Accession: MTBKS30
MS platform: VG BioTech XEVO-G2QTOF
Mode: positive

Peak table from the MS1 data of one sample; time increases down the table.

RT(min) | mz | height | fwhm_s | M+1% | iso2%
11.28 | 277.109 | 1.3e2 | 10 | - | -
11.29 | 511.265 | 1.8e2 | 4 | - | -
11.29 | 367.160 | 1.3e2 | 10 | - | -
11.29 | 527.232 | 1.3e2 | 16 | - | -
11.30 | 171.148 | 4.2e2 | 17 | - | -
11.30 | 365.176 | 2.1e2 | 8 | - | -
11.30 | 103.953 | 1.3e2 | 10 | - | -
11.30 | 226.172 | 1.3e2 | 14 | - | -
11.30 | 158.154 | 1.3e2 | 8 | - | -
11.30 | 235.137 | 1.2e2 | 13 | - | -
11.32 | 129.111 | 1.9e2 | 17 | - | -
11.32 | 281.251 | 1.7e2 | 4 | - | -
11.33 | 225.168 | 4.1e2 | 11 | - | -
11.33 | 235.178 | 3.9e2 | 9 | - | -
11.33 | 234.962 | 2.3e2 | 7 | - | -
11.33 | 233.082 | 2.1e2 | 9 | - | -
11.33 | 182.190 | 1.8e2 | 4 | - | -
11.33 | 226.181 | 1.7e2 | 16 | - | -
11.33 | 295.233 | 1.7e2 | 4 | - | -
11.33 | 399.206 | 1.4e2 | 15 | - | -
11.33 | 415.184 | 1.3e2 | 3 | - | -
11.33 | 242.284 | 1.3e2 | 12 | - | -
11.34 | 347.184 | 1.5e2 | 20 | - | -
11.34 | 429.245 | 1.4e2 | 4 | - | -
11.35 | 200.161 | 3.9e2 | 20 | - | -
11.35 | 363.156 | 3.0e2 | 4 | - | -
11.35 | 565.136 | 3.0e2 | 7 | - | -
11.36 | 254.155 | 3.3e2 | 6 | - | -
11.36 | 153.130 | 1.9e2 | 11 | - | -
11.36 | 142.093 | 1.5e2 | 7 | - | -
11.36 | 187.119 | 1.3e2 | 6 | - | -
11.36 | 431.182 | 1.3e2 | 8 | - | -
11.37 | 631.115 | 3.6e2 | 11 | - | -
11.37 | 365.165 | 2.7e2 | 7 | - | -
11.37 | 70.066 | 2.2e2 | 12 | - | -
11.37 | 187.129 | 1.8e2 | 7 | - | -
11.38 | 129.108 | 2.1e2 | 18 | - | -
11.38 | 279.095 | 1.6e2 | 6 | - | -
11.38 | 198.151 | 1.5e2 | 6 | - | -
11.41 | 338.351 | 3.2e2 | 7 | - | -
